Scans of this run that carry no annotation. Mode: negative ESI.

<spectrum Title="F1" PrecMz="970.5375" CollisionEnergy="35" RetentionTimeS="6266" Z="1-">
<mz>953.8784 891.9816 928.2656 906.1778 942.9423 870.6812 823.0741 890.3393 941.5936 747.1909</mz>
<RelativeIntensity>1.000 0.848 0.498 0.341 0.312 0.302 0.263 0.244 0.244 0.204</RelativeIntensity>
</spectrum>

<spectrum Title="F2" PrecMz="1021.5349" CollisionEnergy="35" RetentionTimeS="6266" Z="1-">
<mz>1003.5269 915.6379 773.5706 647.3528 960.0627 579.7916 987.7151 699.4023 948.1671 956.1035 977.6360 761.7248 751.9659 673.5542 829.5537 689.6064 567.7845 691.0002 833.1752 545.7614 1018.4813 1007.0205</mz>
<RelativeIntensity>1.000 0.435 0.337 0.306 0.296 0.279 0.254 0.243 0.231 0.230 0.230 0.190 0.173 0.161 0.131 0.127 0.123 0.114 0.106 0.097 0.097 0.080</RelativeIntensity>
</spectrum>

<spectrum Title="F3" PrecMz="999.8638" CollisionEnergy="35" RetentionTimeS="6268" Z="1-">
<mz>981.3373 982.6831 983.9684 989.5422 961.2266 495.4988 985.5955 729.4656</mz>
<RelativeIntensity>1.000 0.817 0.424 0.419 0.309 0.220 0.154 0.104</RelativeIntensity>
</spectrum>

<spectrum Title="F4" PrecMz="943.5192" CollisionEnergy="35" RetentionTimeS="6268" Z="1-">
<mz>899.7339 926.6605 884.6368 881.8423 630.2325 883.4026 903.8690 927.3527 900.8043 867.8419 647.9875 907.6277 642.2512 380.3874</mz>
<RelativeIntensity>1.000 0.708 0.602 0.440 0.405 0.405 0.295 0.289 0.276 0.237 0.224 0.217 0.134 0.121</RelativeIntensity>
</spectrum>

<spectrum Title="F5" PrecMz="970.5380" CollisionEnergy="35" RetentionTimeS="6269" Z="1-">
<mz>927.8940 885.4051 667.3006 953.8950 481.1378 649.8250 413.0677 906.1838</mz>
<RelativeIntensity>1.000 0.512 0.292 0.265 0.184 0.117 0.109 0.074</RelativeIntensity>
</spectrum>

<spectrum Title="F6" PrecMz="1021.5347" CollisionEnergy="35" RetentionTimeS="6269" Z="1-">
<mz>1001.8179 749.2397 579.5522 956.4469 892.7987 555.2889 495.6784 591.4886 1003.7678 1003.1538 876.8613 981.8760 949.8610 413.4520 963.6361 556.1715 949.0918 810.0498 912.9161 808.5353 944.1224 764.1191</mz>
<RelativeIntensity>1.000 0.510 0.398 0.394 0.331 0.325 0.305 0.303 0.298 0.297 0.244 0.232 0.203 0.196 0.195 0.182 0.182 0.182 0.169 0.155 0.141 0.141</RelativeIntensity>
</spectrum>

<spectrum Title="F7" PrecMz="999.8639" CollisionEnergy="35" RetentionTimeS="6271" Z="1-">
<mz>981.5364 982.6852 850.7433 803.8425 919.6760 699.5410 626.4608 910.1046 821.4009 476.1912 703.8048 901.0920</mz>
<RelativeIntensity>1.000 0.500 0.343 0.247 0.244 0.167 0.125 0.086 0.069 0.058 0.058 0.053</RelativeIntensity>
</spectrum>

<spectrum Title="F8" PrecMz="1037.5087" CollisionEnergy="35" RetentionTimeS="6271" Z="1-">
<mz>733.3407 537.3669 966.0454 991.9807 1017.8549 1020.0615</mz>
<RelativeIntensity>1.000 0.957 0.503 0.482 0.274 0.261</RelativeIntensity>
</spectrum>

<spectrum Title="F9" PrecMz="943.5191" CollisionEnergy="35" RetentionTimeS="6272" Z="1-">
<mz>927.1266 397.3545 880.8547 887.5101 670.8616 857.5982 289.2350 630.0647 872.0981 927.9359 555.4462 885.9351 909.5116 675.4267 907.2729 899.8376 435.1359 926.2123 917.7563 398.0519</mz>
<RelativeIntensity>1.000 0.536 0.339 0.263 0.235 0.141 0.110 0.110 0.106 0.099 0.099 0.099 0.097 0.093 0.086 0.079 0.076 0.072 0.065 0.060</RelativeIntensity>
</spectrum>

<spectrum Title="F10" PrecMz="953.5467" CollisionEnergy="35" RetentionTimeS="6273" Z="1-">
<mz>937.8983 699.6503 922.1086 919.8929</mz>
<RelativeIntensity>1.000 0.585 0.044 0.029</RelativeIntensity>
</spectrum>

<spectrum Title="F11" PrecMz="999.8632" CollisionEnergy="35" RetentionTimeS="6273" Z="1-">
<mz>981.4673 982.8427 936.0298 853.9565 963.6140 999.8633 911.7716 591.4629</mz>
<RelativeIntensity>1.000 0.168 0.115 0.101 0.097 0.085 0.054 0.047</RelativeIntensity>
</spectrum>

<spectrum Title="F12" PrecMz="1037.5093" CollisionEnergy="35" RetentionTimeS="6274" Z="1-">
<mz>802.8676 783.3457 561.3174 996.8868 868.7144 652.7472 993.4713 979.6069 745.5625 814.4972 886.9623</mz>
<RelativeIntensity>1.000 0.397 0.346 0.261 0.250 0.243 0.234 0.210 0.194 0.176 0.142</RelativeIntensity>
</spectrum>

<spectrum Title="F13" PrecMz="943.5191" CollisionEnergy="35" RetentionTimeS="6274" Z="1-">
<mz>927.0941 927.9162 880.9699 858.1778 656.6735 647.2795 835.3684 396.9244 925.1528 909.8177 900.9437 693.2784 841.0065 899.1052 688.7126 415.2785 416.2213 631.0888 748.8736 886.0247 823.6801 757.9107</mz>
<RelativeIntensity>1.000 0.692 0.518 0.337 0.332 0.312 0.283 0.222 0.205 0.174 0.163 0.155 0.153 0.152 0.133 0.130 0.126 0.125 0.108 0.094 0.079 0.076</RelativeIntensity>
</spectrum>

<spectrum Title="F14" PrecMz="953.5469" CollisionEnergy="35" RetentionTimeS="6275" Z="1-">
<mz>937.7415 699.6545 675.7036</mz>
<RelativeIntensity>1.000 0.591 0.023</RelativeIntensity>
</spectrum>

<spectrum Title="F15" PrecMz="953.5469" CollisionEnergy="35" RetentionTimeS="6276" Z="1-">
<mz>937.8587 699.6334 938.9787 700.6827</mz>
<RelativeIntensity>1.000 0.842 0.161 0.063</RelativeIntensity>
</spectrum>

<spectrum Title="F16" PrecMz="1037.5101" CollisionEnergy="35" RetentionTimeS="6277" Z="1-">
<mz>669.6381 921.3961 656.3887 841.5612 795.1831 847.5316 769.4390 993.7422 1018.4500</mz>
<RelativeIntensity>1.000 0.755 0.712 0.552 0.522 0.411 0.386 0.335 0.209</RelativeIntensity>
</spectrum>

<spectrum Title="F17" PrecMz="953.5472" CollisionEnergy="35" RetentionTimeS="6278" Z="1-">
<mz>937.8809 699.6379</mz>
<RelativeIntensity>1.000 0.812</RelativeIntensity>
</spectrum>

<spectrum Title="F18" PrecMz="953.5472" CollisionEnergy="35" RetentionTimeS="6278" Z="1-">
<mz>937.8409 699.6530 938.7898 700.7603</mz>
<RelativeIntensity>1.000 0.817 0.131 0.051</RelativeIntensity>
</spectrum>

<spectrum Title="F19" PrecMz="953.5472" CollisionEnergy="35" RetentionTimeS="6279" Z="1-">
<mz>938.8056 700.6391 699.6125 939.9678 701.7861</mz>
<RelativeIntensity>1.000 0.610 0.193 0.067 0.023</RelativeIntensity>
</spectrum>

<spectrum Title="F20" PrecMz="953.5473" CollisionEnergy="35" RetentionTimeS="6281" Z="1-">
<mz>937.8480 699.6459 939.0106 700.6678</mz>
<RelativeIntensity>1.000 0.867 0.120 0.055</RelativeIntensity>
</spectrum>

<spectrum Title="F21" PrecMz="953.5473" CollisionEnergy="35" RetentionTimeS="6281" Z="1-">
<mz>938.8591 700.6539 699.7407 939.8386 701.6683</mz>
<RelativeIntensity>1.000 0.620 0.239 0.082 0.037</RelativeIntensity>
</spectrum>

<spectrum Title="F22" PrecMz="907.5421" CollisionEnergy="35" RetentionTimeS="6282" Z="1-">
<mz>589.9077 703.8995 743.0497 887.2873 889.7509 656.9367 830.0985 719.4892 861.5878 617.7240 697.7388 507.8705 625.1693 815.6581 758.9922 827.1396 790.9774 822.5544</mz>
<RelativeIntensity>1.000 0.906 0.718 0.702 0.637 0.600 0.483 0.413 0.361 0.359 0.325 0.315 0.264 0.231 0.196 0.195 0.178 0.161</RelativeIntensity>
</spectrum>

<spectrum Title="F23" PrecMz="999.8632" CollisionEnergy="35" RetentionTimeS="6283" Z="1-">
<mz>871.0038 983.9683 929.0782 982.9843 887.9877 651.2911 502.8008 435.5080 475.0812 895.8616 974.0112 767.7615 764.7261 603.8777 927.0636</mz>
<RelativeIntensity>1.000 0.977 0.633 0.524 0.497 0.486 0.477 0.435 0.414 0.392 0.349 0.242 0.223 0.220 0.162</RelativeIntensity>
</spectrum>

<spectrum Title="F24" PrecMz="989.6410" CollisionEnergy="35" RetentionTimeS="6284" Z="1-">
<mz>880.8431 948.8745 747.8776 859.0946 904.9685 687.4497 971.9951 832.0400 945.6016 803.2075 881.5392 905.8528 922.5909 549.0802</mz>
<RelativeIntensity>1.000 0.990 0.942 0.923 0.814 0.722 0.644 0.516 0.408 0.391 0.390 0.327 0.298 0.264</RelativeIntensity>
</spectrum>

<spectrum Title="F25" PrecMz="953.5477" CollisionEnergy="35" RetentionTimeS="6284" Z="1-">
<mz>938.8929 700.6215 699.6349 939.8955 701.6788</mz>
<RelativeIntensity>1.000 0.582 0.214 0.101 0.032</RelativeIntensity>
</spectrum>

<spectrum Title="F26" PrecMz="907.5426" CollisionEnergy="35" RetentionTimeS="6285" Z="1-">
<mz>889.5085 427.2632 862.6605 648.7878 487.4305 846.9743 653.3912 833.2115 820.8151 577.3690 891.8273 749.6461 817.6472 840.9162 774.6861 845.9552 339.1321 818.9380 607.8073 873.9850</mz>
<RelativeIntensity>1.000 0.510 0.423 0.345 0.292 0.247 0.190 0.185 0.181 0.177 0.149 0.145 0.144 0.133 0.125 0.106 0.098 0.088 0.087 0.087</RelativeIntensity>
</spectrum>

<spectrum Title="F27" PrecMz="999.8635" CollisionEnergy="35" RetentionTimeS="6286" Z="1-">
<mz>982.7073 983.5796 957.0072 912.9294 731.5120 664.8596 957.9039 683.5778 712.9518 518.5657 981.1465 854.4208 940.9559</mz>
<RelativeIntensity>1.000 0.690 0.597 0.291 0.267 0.236 0.223 0.200 0.181 0.174 0.154 0.151 0.139</RelativeIntensity>
</spectrum>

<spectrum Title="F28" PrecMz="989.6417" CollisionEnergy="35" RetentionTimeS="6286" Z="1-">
<mz>880.8334 971.8418 716.7717 945.3818 927.9839 958.8585 845.7411 699.5654 946.1804 760.4715 941.8441 733.5941 816.7847 884.1235 971.0656 953.8446 898.5906</mz>
<RelativeIntensity>1.000 0.546 0.538 0.429 0.328 0.281 0.244 0.216 0.186 0.172 0.161 0.160 0.136 0.136 0.117 0.112 0.101</RelativeIntensity>
</spectrum>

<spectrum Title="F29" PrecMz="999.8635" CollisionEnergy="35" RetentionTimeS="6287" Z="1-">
<mz>941.9714 923.4125 984.7390 731.9753 886.7301 630.4828 903.3396 941.3452 423.6912 844.0916 924.4133 983.0533</mz>
<RelativeIntensity>1.000 0.944 0.916 0.726 0.679 0.607 0.569 0.542 0.537 0.530 0.496 0.419</RelativeIntensity>
</spectrum>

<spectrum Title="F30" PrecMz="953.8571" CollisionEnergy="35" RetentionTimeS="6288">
<mz>937.8276 699.7402</mz>
<RelativeIntensity>1.000 0.793</RelativeIntensity>
</spectrum>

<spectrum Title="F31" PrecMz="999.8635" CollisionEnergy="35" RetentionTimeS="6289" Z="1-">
<mz>983.5153 982.6401 715.0343 818.4418 367.2025 970.6060 928.7731 957.3937 978.7238 578.8161 981.0215 814.0232 775.5052 779.6759 984.1716 939.0688 934.1388</mz>
<RelativeIntensity>1.000 0.993 0.810 0.539 0.507 0.390 0.347 0.262 0.219 0.218 0.180 0.175 0.159 0.153 0.151 0.150 0.122</RelativeIntensity>
</spectrum>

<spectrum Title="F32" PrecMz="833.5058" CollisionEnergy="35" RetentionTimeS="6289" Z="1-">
<mz>787.3171 815.1225 789.6309 563.3578 815.9285 553.3726 773.6449 797.6060 578.4662 744.4553 775.5700 774.6140 577.4512 816.6484 777.8546 595.6643 770.4835 540.1440 747.5761 554.2902 669.8337 579.6353</mz>
<RelativeIntensity>1.000 0.757 0.442 0.423 0.416 0.377 0.301 0.253 0.244 0.208 0.133 0.131 0.116 0.110 0.102 0.094 0.090 0.089 0.089 0.083 0.082 0.081</RelativeIntensity>
</spectrum>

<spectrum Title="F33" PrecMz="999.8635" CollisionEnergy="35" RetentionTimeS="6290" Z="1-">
<mz>983.7253 899.8215 981.4883 479.4975 869.7656 673.0672 817.5516 653.5711 591.5876 687.8727 913.8015 943.6326 995.9586 901.7750 974.0560 833.4060 703.4442</mz>
<RelativeIntensity>1.000 0.871 0.731 0.495 0.467 0.381 0.347 0.331 0.323 0.290 0.254 0.252 0.211 0.194 0.176 0.160 0.126</RelativeIntensity>
</spectrum>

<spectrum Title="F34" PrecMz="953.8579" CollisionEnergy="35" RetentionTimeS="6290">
<mz>937.8581 699.7617 699.1089</mz>
<RelativeIntensity>1.000 0.675 0.074</RelativeIntensity>
</spectrum>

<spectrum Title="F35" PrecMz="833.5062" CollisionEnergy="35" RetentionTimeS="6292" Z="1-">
<mz>787.6260 563.3925 814.7426 815.7298 553.2549 779.4395 771.8089 816.6609 788.6063 773.9276 797.1641 791.4406 775.2491 537.3401 789.6703 564.5488 735.7394 813.0287 773.2826 760.9391 786.6979 711.7011</mz>
<RelativeIntensity>1.000 0.882 0.854 0.797 0.527 0.349 0.340 0.291 0.277 0.239 0.237 0.225 0.182 0.176 0.174 0.162 0.147 0.124 0.123 0.120 0.108 0.103</RelativeIntensity>
</spectrum>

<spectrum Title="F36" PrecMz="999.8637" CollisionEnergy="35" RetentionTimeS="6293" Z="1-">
<mz>575.8464 983.4537 957.8796 845.9194 895.1504 759.7740 739.3599 955.5537 984.0823 957.2527 982.1331 673.4723 797.6993 850.3815 571.3235 811.8090 913.9010 713.7670</mz>
<RelativeIntensity>1.000 0.921 0.901 0.707 0.635 0.555 0.532 0.414 0.378 0.348 0.346 0.311 0.288 0.287 0.265 0.264 0.264 0.172</RelativeIntensity>
</spectrum>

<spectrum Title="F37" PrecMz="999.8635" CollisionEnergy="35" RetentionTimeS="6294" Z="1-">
<mz>937.3912 969.7252 756.4308 910.1356 982.2642 963.7743 897.6227 955.9175 982.9448 938.1693 607.4697</mz>
<RelativeIntensity>1.000 0.462 0.457 0.336 0.318 0.241 0.154 0.142 0.129 0.092 0.082</RelativeIntensity>
</spectrum>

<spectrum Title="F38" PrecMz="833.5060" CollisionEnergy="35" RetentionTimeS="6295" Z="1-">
<mz>787.3661 563.4854 815.7054 789.7004 773.9749 773.2631 553.5728 791.6576 775.7146 817.6273 814.8174 787.9913 818.9560 788.7252 631.8864 562.5714 577.4474 772.0134 703.5978 816.5939 579.3727 729.6927</mz>
<RelativeIntensity>1.000 0.969 0.673 0.518 0.336 0.302 0.289 0.215 0.210 0.202 0.189 0.173 0.156 0.154 0.147 0.129 0.128 0.117 0.109 0.106 0.098 0.098</RelativeIntensity>
</spectrum>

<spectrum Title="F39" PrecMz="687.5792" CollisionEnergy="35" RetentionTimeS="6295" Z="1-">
<mz>641.6320 669.4703 280.2527 643.5848</mz>
<RelativeIntensity>1.000 0.041 0.034 0.022</RelativeIntensity>
</spectrum>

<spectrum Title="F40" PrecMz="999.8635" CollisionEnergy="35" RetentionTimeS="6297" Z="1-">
<mz>955.7971 981.9927 984.6130 430.4315 980.1650 746.6325 927.4818 623.4526 983.6536 902.0868 933.3107</mz>
<RelativeIntensity>1.000 0.944 0.378 0.282 0.266 0.216 0.201 0.185 0.184 0.173 0.137</RelativeIntensity>
</spectrum>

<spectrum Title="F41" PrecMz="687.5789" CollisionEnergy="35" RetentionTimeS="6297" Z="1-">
<mz>641.6451 643.3255 281.3289 423.2722 669.5652 667.1223 255.1997</mz>
<RelativeIntensity>1.000 0.046 0.045 0.025 0.024 0.024 0.023</RelativeIntensity>
</spectrum>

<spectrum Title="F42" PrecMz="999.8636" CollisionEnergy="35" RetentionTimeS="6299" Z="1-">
<mz>960.0486 981.6003 982.5093 953.1738 757.9001 942.1166 937.6786 627.6135 939.4491 915.3541 774.1024</mz>
<RelativeIntensity>1.000 0.727 0.626 0.592 0.592 0.476 0.457 0.456 0.424 0.391 0.390</RelativeIntensity>
</spectrum>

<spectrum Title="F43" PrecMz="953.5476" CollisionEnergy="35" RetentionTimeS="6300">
<mz>937.7612 699.6803 699.0636 589.4114 935.6755</mz>
<RelativeIntensity>1.000 0.701 0.024 0.021 0.020</RelativeIntensity>
</spectrum>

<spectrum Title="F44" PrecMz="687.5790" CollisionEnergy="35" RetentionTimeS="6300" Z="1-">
<mz>641.6747 669.6062 255.2915 279.2255 280.2465</mz>
<RelativeIntensity>1.000 0.046 0.026 0.026 0.024</RelativeIntensity>
</spectrum>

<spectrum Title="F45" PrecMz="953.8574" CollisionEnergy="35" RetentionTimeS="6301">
<mz>937.8357 699.6626</mz>
<RelativeIntensity>1.000 0.687</RelativeIntensity>
</spectrum>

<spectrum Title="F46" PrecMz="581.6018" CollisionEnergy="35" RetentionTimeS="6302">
<mz>537.4919 203.2002 538.3390 507.5908 547.6938 564.3734</mz>
<RelativeIntensity>1.000 0.144 0.143 0.136 0.122 0.063</RelativeIntensity>
</spectrum>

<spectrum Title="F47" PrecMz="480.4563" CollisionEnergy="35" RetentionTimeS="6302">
<mz>419.6039 463.4364 281.1008 434.3215</mz>
<RelativeIntensity>1.000 0.754 0.169 0.130</RelativeIntensity>
</spectrum>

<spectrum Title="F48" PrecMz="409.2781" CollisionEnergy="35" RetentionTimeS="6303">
<mz>391.3682 347.6203</mz>
<RelativeIntensity>1.000 0.399</RelativeIntensity>
</spectrum>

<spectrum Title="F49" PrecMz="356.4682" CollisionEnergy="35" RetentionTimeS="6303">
<mz>312.9748 313.7491 195.1979 294.5851</mz>
<RelativeIntensity>1.000 0.464 0.374 0.121</RelativeIntensity>
</spectrum>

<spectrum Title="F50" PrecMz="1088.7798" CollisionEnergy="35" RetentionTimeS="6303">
<mz>1042.7435 758.3444 1042.0515 712.6631 1014.0287 1065.3102 942.2521 1070.1425 746.3193 1001.9055</mz>
<RelativeIntensity>1.000 0.428 0.397 0.266 0.069 0.050 0.039 0.025 0.024 0.021</RelativeIntensity>
</spectrum>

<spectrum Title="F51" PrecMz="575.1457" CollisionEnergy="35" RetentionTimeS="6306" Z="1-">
<mz>531.0415 501.1403 519.2535 457.2621 429.2294 487.0723</mz>
<RelativeIntensity>1.000 0.150 0.041 0.039 0.021 0.021</RelativeIntensity>
</spectrum>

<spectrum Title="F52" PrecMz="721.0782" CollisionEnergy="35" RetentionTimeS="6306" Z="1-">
<mz>677.0192 647.0528 575.2186 676.1678 646.2988 574.5028 531.1448 603.0812 674.5278 697.3110 630.7355 698.1929 702.6171</mz>
<RelativeIntensity>1.000 0.875 0.487 0.301 0.143 0.101 0.070 0.068 0.068 0.046 0.045 0.029 0.021</RelativeIntensity>
</spectrum>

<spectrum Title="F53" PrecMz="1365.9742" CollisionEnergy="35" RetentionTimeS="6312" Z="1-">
<mz>1205.8651 1105.9395 1345.8822 1005.8945 1218.7921 1342.1204 1319.2117 1219.4700 1272.9246 723.8739 1155.6570 1276.0287</mz>
<RelativeIntensity>1.000 0.289 0.107 0.104 0.072 0.052 0.048 0.032 0.026 0.025 0.023 0.021</RelativeIntensity>
</spectrum>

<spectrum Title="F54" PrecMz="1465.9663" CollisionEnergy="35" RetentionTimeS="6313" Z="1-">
<mz>1305.8523 1205.9089 1318.9293 1105.7399 1445.9171 1173.0823 824.5785 923.7522 1374.6616 1435.6163 1391.9836 1163.3068 1319.7334 1419.2051 1444.9479 852.6773 1438.5656 1377.0447 1196.5621</mz>
<RelativeIntensity>1.000 0.374 0.203 0.146 0.089 0.062 0.045 0.043 0.043 0.034 0.032 0.032 0.028 0.027 0.027 0.026 0.024 0.021 0.021</RelativeIntensity>
</spectrum>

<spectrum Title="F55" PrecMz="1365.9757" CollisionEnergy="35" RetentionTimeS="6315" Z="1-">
<mz>1205.9021 1105.9313 1345.9547 1219.0415 1339.0527 1319.1119 1342.4062</mz>
<RelativeIntensity>1.000 0.208 0.053 0.039 0.037 0.030 0.027</RelativeIntensity>
</spectrum>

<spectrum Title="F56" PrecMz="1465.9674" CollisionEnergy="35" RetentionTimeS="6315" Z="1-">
<mz>1305.8792 1318.9410 1205.8925 1105.8052 1445.4996 1305.2515 883.3210 1420.5739 1438.4823 1173.2285 944.0056 1273.8583 1419.0945</mz>
<RelativeIntensity>1.000 0.247 0.236 0.152 0.088 0.044 0.038 0.034 0.032 0.028 0.021 0.021 0.020</RelativeIntensity>
</spectrum>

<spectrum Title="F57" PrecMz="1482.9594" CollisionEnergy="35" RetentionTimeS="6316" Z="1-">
<mz>1305.6721 1335.7418 1436.0229 1462.1908 1117.1300 1398.3118 1408.3154 1392.8318 1360.0579 1437.1998 1095.3899 1112.6862 1440.5031 1212.3030 1333.0663 1337.2429 1336.4379 1427.0931 1439.1481 1323.9285 1430.0448 1346.1680</mz>
<RelativeIntensity>1.000 0.686 0.536 0.322 0.293 0.275 0.255 0.236 0.208 0.201 0.192 0.159 0.155 0.150 0.142 0.136 0.134 0.131 0.123 0.122 0.120 0.107</RelativeIntensity>
</spectrum>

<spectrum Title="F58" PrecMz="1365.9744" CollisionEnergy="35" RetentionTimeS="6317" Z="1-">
<mz>1205.8197 1105.9366 1345.7156 1219.0870 1006.0068 1188.4698 1291.1533</mz>
<RelativeIntensity>1.000 0.207 0.100 0.031 0.029 0.025 0.020</RelativeIntensity>
</spectrum>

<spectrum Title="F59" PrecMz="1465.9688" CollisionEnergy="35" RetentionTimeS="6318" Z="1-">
<mz>1305.9694 1205.9404 1105.9602 1318.7415 1320.1144 1375.9319 1445.9963 1439.1071 1366.9678 1302.9949</mz>
<RelativeIntensity>1.000 0.209 0.098 0.086 0.052 0.044 0.040 0.034 0.027 0.024</RelativeIntensity>
</spectrum>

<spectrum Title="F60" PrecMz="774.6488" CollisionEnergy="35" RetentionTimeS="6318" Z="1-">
<mz>628.5520 482.5576 728.2656 336.8879 627.7602 756.1638 751.9999 730.8607 684.3621 730.1479 750.8818 700.7321 721.6475 754.1172 626.7049 742.9922 630.6935 743.9553 728.9982 747.5937 712.4252 765.5423</mz>
<RelativeIntensity>1.000 0.374 0.103 0.091 0.081 0.079 0.068 0.059 0.059 0.054 0.054 0.037 0.037 0.032 0.031 0.029 0.028 0.028 0.025 0.024 0.021 0.020</RelativeIntensity>
</spectrum>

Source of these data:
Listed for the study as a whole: Petroselinum crispum, blank sample
MS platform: LTQ-FT (Thermo Fisher Scientific)
Sample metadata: tissue: shoot; organism: Petroselinum crispum; treatment: greenhouse grown, 34S labeled; cultivar: Paramount
Project: LC-MS analysis of parsley
